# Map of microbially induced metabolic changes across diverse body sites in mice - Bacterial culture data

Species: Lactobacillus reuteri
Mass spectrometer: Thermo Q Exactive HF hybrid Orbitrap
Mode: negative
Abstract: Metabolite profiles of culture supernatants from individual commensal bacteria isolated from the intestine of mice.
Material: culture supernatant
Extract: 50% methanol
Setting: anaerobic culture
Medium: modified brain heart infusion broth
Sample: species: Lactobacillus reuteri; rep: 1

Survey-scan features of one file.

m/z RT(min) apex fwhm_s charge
184.072 7.66 2.9e4 6 -
586.285 7.66 2.5e4 5 1
182.042 7.66 2.5e4 4 -
348.158 7.66 1.4e4 4 -
591.237 7.66 1.3e4 6 -
584.234 7.66 1.2e4 5 1
553.228 7.67 9.4e4 16 -
257.077 7.67 7.6e4 4 1
112.963 7.67 6.5e4 4 -
114.055 7.67 3.7e4 5 -
123.911 7.67 1.5e4 3 -
629.328 7.67 1.4e4 5 1
112.993 7.67 1.3e4 6 -
350.170 7.67 1.2e4 5 -
401.238 7.68 2.0e4 5 1
113.008 7.70 5.2e4 5 -
226.130 7.70 4.2e4 5 -
357.213 7.70 3.5e4 5 1
302.171 7.70 3.3e4 6 1
323.082 7.70 2.0e4 6 -
344.181 7.71 4.6e4 5 -
274.118 7.71 2.3e4 4 -
618.257 7.72 1.7e4 8 1
371.228 7.72 1.5e4 11 1
215.066 7.73 9.0e4 5 1
156.077 7.73 8.2e4 5 -
284.160 7.73 8.1e4 6 1
415.197 7.73 2.5e4 5 1
447.223 7.73 2.2e4 8 1
359.132 7.73 1.9e4 4 -
219.080 7.73 1.6e4 5 -
352.147 7.73 1.3e4 6 -
283.053 7.73 1.2e4 5 -
289.079 7.75 7.5e4 4 1
112.963 7.75 5.7e4 7 -
470.187 7.75 5.5e4 4 1
328.186 7.75 3.8e4 5 1
657.322 7.75 3.7e4 17 1
461.271 7.75 2.7e4 4 -
193.072 7.75 2.5e4 5 -
237.098 7.75 2.3e4 5 -
357.066 7.75 1.3e4 3 -
244.129 7.76 1.0e5 5 1
243.061 7.76 6.0e4 5 1
588.195 7.76 4.8e4 4 1
228.098 7.76 3.6e4 5 -
299.121 7.76 2.4e4 9 -
401.067 7.76 2.2e4 5 -
312.116 7.76 1.2e4 5 -
277.118 7.77 1.0e5 4 1
309.132 7.77 4.1e4 5 1
363.187 7.77 3.7e4 5 1
358.171 7.77 2.6e4 5 -
243.145 7.77 2.3e4 5 -
332.138 7.77 1.8e4 5 -
123.911 7.77 1.7e4 8 -
345.105 7.77 1.5e4 4 -
482.296 7.77 1.3e4 4 -
331.106 7.78 1.1e5 29 -
358.197 7.78 1.0e5 5 1
363.177 7.78 1.0e5 4 1
409.182 7.78 4.1e4 3 1
408.176 7.78 2.1e4 5 -
523.213 7.78 1.9e4 5 1
376.153 7.78 1.7e4 4 -
326.132 7.78 1.4e4 5 -
258.144 7.80 1.2e5 5 1
251.102 7.80 6.6e4 5 1
272.160 7.80 4.3e4 5 -
112.963 7.80 3.7e4 15 -
383.228 7.80 2.7e4 15 -
615.312 7.80 2.5e4 7 1
511.215 7.80 2.2e4 5 1
373.207 7.80 1.7e4 13 1
380.181 7.80 1.4e4 5 -
341.181 7.80 1.3e4 6 -
121.913 7.81 4.4e4 29 -
304.129 7.81 1.5e4 5 -
285.105 7.82 1.1e5 5 1
357.213 7.82 3.3e4 4 -
173.092 7.82 2.4e4 4 -
278.113 7.82 1.7e4 4 -
495.187 7.83 1.1e5 5 1
219.080 7.83 1.0e5 3 1
401.128 7.83 5.5e4 17 -
366.163 7.83 2.8e4 4 1
215.103 7.83 2.4e4 8 -
563.174 7.83 1.9e4 5 -
232.137 7.83 1.8e4 8 -
287.067 7.83 1.5e4 4 -
511.161 7.83 1.4e4 5 -
113.007 7.85 3.1e4 11 -
384.173 7.85 2.7e4 4 -
358.124 7.85 1.9e4 5 -
323.082 7.85 1.3e4 4 -
314.134 7.86 2.2e4 6 1
279.097 7.87 5.0e4 4 1
540.229 7.87 1.5e4 4 -
415.218 7.89 2.1e4 8 1
123.911 7.90 1.8e4 10 -
